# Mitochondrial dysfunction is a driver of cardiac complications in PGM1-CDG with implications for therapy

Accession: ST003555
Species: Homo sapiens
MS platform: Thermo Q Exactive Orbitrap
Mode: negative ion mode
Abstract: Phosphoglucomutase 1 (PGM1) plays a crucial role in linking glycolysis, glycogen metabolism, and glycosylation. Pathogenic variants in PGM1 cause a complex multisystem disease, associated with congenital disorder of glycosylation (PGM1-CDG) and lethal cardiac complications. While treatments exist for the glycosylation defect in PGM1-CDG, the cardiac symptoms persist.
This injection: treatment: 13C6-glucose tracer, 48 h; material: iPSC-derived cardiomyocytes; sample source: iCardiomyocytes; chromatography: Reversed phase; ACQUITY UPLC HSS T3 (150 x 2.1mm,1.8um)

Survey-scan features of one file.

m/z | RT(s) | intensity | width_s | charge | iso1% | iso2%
844.960 | 65 | 1.5e6 | 8 | 1 | 28 | 26
926.961 | 65 | 1.4e6 | 9 | 1 | 34 | 20
145.098 | 65 | 1.1e6 | 30 | - | - | -
747.988 | 65 | 9.9e5 | 9 | - | - | -
992.988 | 65 | 9.5e5 | 9 | 1 | 45 | -
434.948 | 65 | 9.0e5 | 11 | 1 | 15 | 25
599.094 | 65 | 7.4e5 | 9 | 1 | 15 | -
1008.962 | 65 | 6.4e5 | 8 | - | - | -
651.006 | 65 | 6.2e5 | 9 | 1 | 21 | -
896.017 | 65 | 5.7e5 | 9 | - | - | -
225.024 | 65 | 5.5e5 | 29 | - | - | -
568.965 | 65 | 5.4e5 | 11 | - | - | -
271.081 | 65 | 5.2e5 | 9 | - | - | -
173.104 | 66 | 7.9e6 | 11 | 1 | 8 | -
255.107 | 66 | 4.1e6 | 13 | 1 | 9 | -
131.083 | 66 | 2.0e6 | 13 | - | - | -
797.039 | 66 | 1.9e6 | 10 | - | - | -
227.101 | 66 | 8.7e5 | 13 | - | - | -
435.087 | 66 | 7.5e5 | 10 | - | - | -
665.122 | 66 | 5.6e5 | 10 | - | - | -
419.113 | 66 | 1.3e6 | 13 | - | - | -
501.117 | 66 | 1.1e6 | 11 | 1 | 15 | -
213.085 | 66 | 7.2e5 | 29 | - | - | -
681.096 | 66 | 6.6e5 | 10 | 1 | 21 | -
337.110 | 67 | 1.7e6 | 13 | 1 | 13 | -
517.091 | 67 | 7.9e5 | 11 | 1 | 16 | -
353.083 | 68 | 5.3e5 | 25 | - | - | -
299.005 | 68 | 5.6e5 | 21 | - | - | -
212.075 | 70 | 1.0e7 | 7 | - | - | -
154.062 | 70 | 2.4e6 | 7 | - | - | -
217.003 | 70 | 1.6e6 | 21 | - | - | -
236.065 | 70 | 1.2e6 | 7 | - | - | -
415.953 | 72 | 9.4e5 | 20 | 1 | 12 | -
142.975 | 74 | 6.8e5 | 31 | - | - | -
320.996 | 79 | 1.6e7 | 8 | - | - | -
156.991 | 83 | 1.5e7 | 7 | - | - | -
480.986 | 84 | 6.0e5 | 20 | - | - | -
317.976 | 85 | 2.5e6 | 20 | 1 | 10 | -
399.979 | 85 | 1.5e6 | 20 | - | - | -
141.020 | 85 | 9.0e5 | 4 | - | - | -
398.982 | 85 | 6.5e5 | 19 | - | - | -
158.939 | 85 | 5.1e5 | 17 | - | - | -
235.973 | 85 | 4.7e6 | 21 | - | - | -
316.978 | 85 | 1.1e6 | 19 | 1 | 8 | 35
236.971 | 85 | 1.1e6 | 21 | - | - | -
232.975 | 85 | 7.5e5 | 21 | - | - | -
131.046 | 87 | 8.5e6 | 2 | - | - | -
145.062 | 87 | 6.7e6 | 2 | - | - | -
220.119 | 87 | 1.3e6 | 3 | - | - | -
320.033 | 87 | 1.2e6 | 3 | - | - | -
141.020 | 87 | 7.5e5 | 3 | - | - | -
377.055 | 87 | 7.3e5 | 3 | - | - | -
402.036 | 87 | 7.0e5 | 3 | - | - | -
336.007 | 87 | 6.3e5 | 3 | - | - | -
418.010 | 87 | 5.5e5 | 3 | - | - | -
74.025 | 87 | 2.8e6 | 2 | - | - | -
295.052 | 87 | 1.6e6 | 3 | - | - | -
321.079 | 87 | 1.5e6 | 3 | - | - | -
238.031 | 87 | 1.4e6 | 3 | 1 | 8 | 24
245.097 | 88 | 1.5e7 | 4 | 1 | 2 | 2
185.076 | 88 | 1.1e7 | 4 | - | - | -
156.028 | 88 | 9.4e6 | 3 | 1 | 5 | 25
213.049 | 88 | 8.5e6 | 3 | 1 | 7 | -
225.061 | 88 | 3.1e6 | 3 | 1 | 8 | -
161.046 | 88 | 2.1e6 | 4 | - | - | -
244.094 | 88 | 1.5e6 | 3 | - | - | -
184.073 | 88 | 1.3e6 | 4 | - | - | -
182.066 | 88 | 1.3e6 | 4 | - | - | -
309.067 | 88 | 1.3e6 | 3 | - | - | -
186.038 | 88 | 1.1e6 | 3 | - | - | -
229.023 | 88 | 8.0e5 | 3 | - | - | -
172.002 | 88 | 7.3e5 | 3 | - | - | -
243.090 | 88 | 6.9e5 | 4 | - | - | -
170.044 | 88 | 6.3e5 | 7 | - | - | -
231.081 | 88 | 6.2e5 | 3 | - | - | -
183.069 | 88 | 6.0e5 | 3 | - | - | -
113.036 | 89 | 9.0e6 | 2 | 1 | 5 | -
227.065 | 89 | 6.7e6 | 6 | 1 | 10 | 5
260.108 | 89 | 4.2e6 | 2 | - | - | -
228.060 | 89 | 4.1e6 | 3 | 1 | 8 | 23
243.042 | 89 | 2.7e6 | 4 | 1 | 15 | 7
171.039 | 89 | 2.0e6 | 2 | - | - | -
188.064 | 89 | 1.6e6 | 3 | - | - | -
242.087 | 89 | 1.4e6 | 4 | - | - | -
262.115 | 89 | 9.7e5 | 3 | - | - | -
310.063 | 89 | 9.5e5 | 3 | - | - | -
173.045 | 89 | 8.9e5 | 3 | - | - | -
324.078 | 89 | 7.4e5 | 3 | - | - | -
201.049 | 89 | 6.8e5 | 3 | - | - | -
259.104 | 89 | 5.0e5 | 2 | - | - | -
311.109 | 89 | 1.6e7 | 3 | 1 | 12 | -
74.025 | 89 | 7.2e6 | 3 | 1 | 4 | -
284.098 | 89 | 5.5e6 | 3 | - | - | -
285.081 | 89 | 5.3e6 | 3 | 1 | 8 | -
242.076 | 89 | 4.0e6 | 3 | 1 | 11 | 25
317.129 | 89 | 3.2e6 | 3 | - | - | -
76.031 | 89 | 2.3e6 | 3 | - | - | -
285.101 | 89 | 1.9e6 | 3 | - | - | -
277.133 | 89 | 1.8e6 | 5 | - | - | -
258.070 | 89 | 1.7e6 | 3 | - | - | -
